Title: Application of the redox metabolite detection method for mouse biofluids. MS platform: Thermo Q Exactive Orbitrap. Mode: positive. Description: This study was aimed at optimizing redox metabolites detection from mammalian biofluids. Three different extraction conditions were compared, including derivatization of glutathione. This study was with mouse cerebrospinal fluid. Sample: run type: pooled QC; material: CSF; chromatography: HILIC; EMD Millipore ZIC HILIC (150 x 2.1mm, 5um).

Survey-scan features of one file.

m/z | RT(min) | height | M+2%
334.984 | 11.09 | 2.7e4 | -
125.096 | 11.09 | 2.6e4 | -
290.949 | 11.09 | 2.5e4 | -
759.220 | 11.09 | 2.4e4 | -
309.984 | 11.13 | 6.7e4 | -
356.966 | 11.13 | 4.1e4 | -
278.269 | 11.13 | 3.0e4 | -
138.103 | 11.13 | 2.9e4 | -
109.101 | 11.13 | 2.8e4 | -
327.079 | 11.16 | 5.7e4 | -
305.098 | 11.16 | 5.5e4 | -
350.155 | 11.16 | 3.3e4 | -
357.283 | 11.16 | 2.9e4 | -
230.140 | 11.16 | 2.8e4 | -
448.349 | 11.16 | 2.7e4 | -
129.102 | 11.16 | 2.5e4 | -
220.177 | 11.16 | 2.4e4 | -
126.055 | 11.16 | 2.4e4 | -
185.154 | 11.16 | 2.2e4 | -
202.990 | 11.20 | 4.2e4 | -
372.952 | 11.20 | 3.6e4 | -
170.129 | 11.20 | 2.6e4 | -
406.059 | 11.20 | 2.3e4 | -
308.950 | 11.23 | 3.9e4 | -
292.973 | 11.23 | 3.8e4 | -
445.120 | 11.23 | 2.2e4 | -
195.138 | 11.23 | 1.8e4 | -
198.001 | 11.27 | 3.8e4 | -
140.082 | 11.27 | 2.3e4 | -
305.268 | 11.27 | 2.2e4 | -
464.144 | 11.27 | 2.2e4 | -
760.218 | 11.27 | 1.9e4 | -
98.984 | 11.31 | 6.2e4 | -
151.112 | 11.31 | 3.9e4 | -
74.094 | 11.31 | 3.6e4 | -
186.185 | 11.31 | 3.3e4 | -
336.310 | 11.31 | 3.0e4 | -
139.075 | 11.31 | 2.9e4 | -
205.155 | 11.31 | 2.8e4 | -
369.428 | 11.31 | 2.8e4 | -
169.086 | 11.31 | 2.4e4 | -
115.112 | 11.31 | 2.1e4 | -
127.123 | 11.31 | 1.8e4 | -
183.102 | 11.34 | 2.9e4 | -
472.339 | 11.34 | 2.9e4 | -
427.095 | 11.34 | 2.6e4 | -
74.060 | 11.34 | 2.5e4 | -
154.086 | 11.34 | 2.5e4 | -
380.337 | 11.34 | 2.4e4 | -
361.366 | 11.34 | 2.4e4 | -
185.117 | 11.34 | 2.3e4 | -
265.111 | 11.38 | 6.9e4 | -
74.099 | 11.38 | 5.3e4 | -
260.197 | 11.38 | 5.3e4 | -
243.965 | 11.38 | 3.7e4 | -
265.179 | 11.38 | 3.5e4 | -
136.950 | 11.38 | 3.4e4 | -
214.032 | 11.38 | 3.4e4 | -
206.067 | 11.38 | 3.2e4 | -
685.202 | 11.38 | 3.0e4 | -
332.005 | 11.38 | 3.0e4 | -
708.488 | 11.38 | 3.0e4 | -
250.051 | 11.38 | 3.0e4 | -
327.253 | 11.38 | 2.9e4 | -
535.265 | 11.38 | 2.9e4 | -
154.134 | 11.38 | 2.8e4 | -
122.096 | 11.38 | 2.8e4 | -
210.197 | 11.38 | 2.7e4 | -
125.096 | 11.38 | 2.5e4 | -
164.128 | 11.38 | 2.4e4 | -
106.086 | 11.38 | 2.3e4 | -
126.091 | 11.38 | 2.3e4 | -
142.086 | 11.38 | 2.3e4 | -
686.200 | 11.38 | 2.2e4 | -
137.984 | 11.38 | 2.2e4 | -
220.182 | 11.38 | 2.2e4 | -
180.159 | 11.38 | 2.0e4 | -
309.227 | 11.38 | 2.0e4 | -
164.136 | 11.38 | 1.8e4 | -
142.134 | 11.38 | 1.8e4 | -
186.944 | 11.42 | 3.5e4 | -
100.024 | 11.42 | 3.1e4 | -
122.006 | 11.42 | 3.1e4 | -
141.139 | 11.42 | 3.0e4 | -
217.107 | 11.42 | 2.7e4 | -
170.165 | 11.42 | 2.5e4 | -
424.363 | 11.42 | 2.5e4 | -
226.097 | 11.42 | 2.4e4 | -
261.121 | 11.42 | 2.2e4 | -
117.139 | 11.42 | 2.1e4 | -
234.918 | 11.42 | 2.0e4 | -
221.138 | 11.42 | 1.8e4 | -
142.948 | 11.45 | 8.2e4 | -
202.922 | 11.45 | 4.9e4 | -
146.165 | 11.45 | 4.5e4 | -
102.091 | 11.45 | 4.2e4 | -
167.082 | 11.45 | 2.7e4 | -
211.169 | 11.45 | 2.5e4 | -
164.930 | 11.49 | 4.9e4 | -
162.929 | 11.49 | 4.0e4 | -
96.957 | 11.49 | 3.1e4 | -
405.300 | 11.49 | 2.8e4 | -
320.001 | 11.49 | 2.3e4 | -
220.925 | 11.49 | 2.1e4 | -
445.120 | 11.49 | 1.9e4 | -
120.972 | 11.49 | 1.9e4 | -
174.040 | 11.49 | 1.7e4 | -
122.071 | 11.53 | 3.4e4 | -
297.058 | 11.53 | 2.7e4 | -
759.220 | 11.53 | 2.6e4 | -
493.408 | 11.53 | 2.3e4 | -
417.040 | 11.53 | 2.1e4 | -
190.924 | 11.56 | 3.3e4 | -
685.202 | 11.56 | 3.2e4 | -
230.916 | 11.56 | 3.1e4 | -
124.041 | 11.56 | 3.1e4 | -
118.068 | 11.56 | 2.8e4 | -
180.045 | 11.56 | 2.3e4 | -
217.007 | 11.60 | 9.4e4 | -
255.008 | 11.60 | 4.4e4 | -
268.104 | 11.60 | 3.3e4 | -
196.941 | 11.60 | 3.3e4 | -
394.352 | 11.60 | 3.2e4 | -
172.922 | 11.60 | 3.2e4 | -
268.913 | 11.60 | 2.8e4 | -
308.279 | 11.60 | 1.9e4 | -
232.984 | 11.64 | 6.9e4 | -
174.998 | 11.64 | 5.5e4 | -
134.966 | 11.64 | 5.1e4 | -
215.973 | 11.64 | 3.6e4 | -
125.038 | 11.64 | 3.1e4 | -
386.080 | 11.64 | 3.0e4 | -
217.107 | 11.64 | 2.8e4 | -
193.008 | 11.64 | 2.8e4 | -
128.071 | 11.64 | 2.8e4 | -
111.055 | 11.64 | 2.7e4 | -
374.885 | 11.64 | 2.6e4 | -
139.087 | 11.64 | 2.5e4 | -
289.273 | 11.64 | 2.4e4 | -
265.975 | 11.64 | 2.3e4 | -
120.044 | 11.64 | 2.3e4 | -
144.175 | 11.64 | 2.0e4 | -
160.181 | 11.64 | 2.0e4 | -
236.051 | 11.64 | 1.9e4 | -
195.138 | 11.64 | 1.9e4 | -
247.056 | 11.67 | 1.0e5 | -
347.072 | 11.67 | 7.9e4 | -
195.025 | 11.67 | 7.5e4 | -
211.003 | 11.67 | 5.5e4 | -
281.953 | 11.67 | 5.4e4 | -
265.179 | 11.67 | 3.9e4 | -
211.019 | 11.67 | 3.8e4 | -
287.957 | 11.67 | 3.5e4 | -
231.950 | 11.67 | 3.5e4 | -
252.029 | 11.67 | 3.5e4 | -
244.191 | 11.67 | 3.2e4 | -
305.268 | 11.67 | 2.8e4 | -
303.935 | 11.67 | 2.7e4 | -
143.107 | 11.67 | 2.6e4 | -
135.080 | 11.67 | 2.4e4 | -
361.366 | 11.67 | 2.3e4 | -
198.001 | 11.67 | 2.1e4 | -
158.118 | 11.67 | 2.1e4 | -
181.122 | 11.67 | 2.1e4 | -
293.174 | 11.67 | 1.9e4 | -
366.066 | 11.71 | 6.4e4 | -
268.925 | 11.71 | 5.4e4 | -
221.149 | 11.71 | 4.4e4 | -
191.958 | 11.71 | 3.6e4 | -
166.107 | 11.71 | 3.6e4 | -
150.128 | 11.71 | 3.2e4 | -
369.054 | 11.71 | 3.0e4 | -
109.101 | 11.71 | 2.8e4 | -
388.048 | 11.71 | 2.7e4 | -
304.161 | 11.71 | 2.7e4 | -
115.123 | 11.71 | 2.4e4 | -
206.067 | 11.71 | 2.3e4 | -
380.337 | 11.71 | 2.3e4 | -
221.074 | 11.71 | 1.9e4 | -
240.096 | 11.71 | 1.9e4 | -
175.144 | 11.75 | 5.7e4 | -
178.035 | 11.75 | 3.9e4 | -
364.136 | 11.75 | 3.4e4 | -
238.180 | 11.75 | 3.0e4 | -
185.117 | 11.75 | 2.8e4 | -
138.103 | 11.75 | 2.7e4 | -
520.436 | 11.75 | 2.6e4 | -
431.384 | 11.75 | 2.4e4 | -
602.020 | 11.78 | 5.9e4 | -
580.322 | 11.78 | 4.3e4 | -
247.227 | 11.78 | 2.5e4 | -
273.253 | 11.78 | 2.4e4 | -
183.102 | 11.78 | 2.4e4 | -
253.103 | 11.78 | 2.2e4 | -
213.148 | 11.78 | 2.2e4 | -
641.148 | 11.82 | 6.1e4 | -
230.175 | 11.82 | 2.8e4 | -
125.096 | 11.82 | 2.7e4 | -
185.092 | 11.82 | 2.7e4 | -
143.118 | 11.82 | 2.6e4 | -
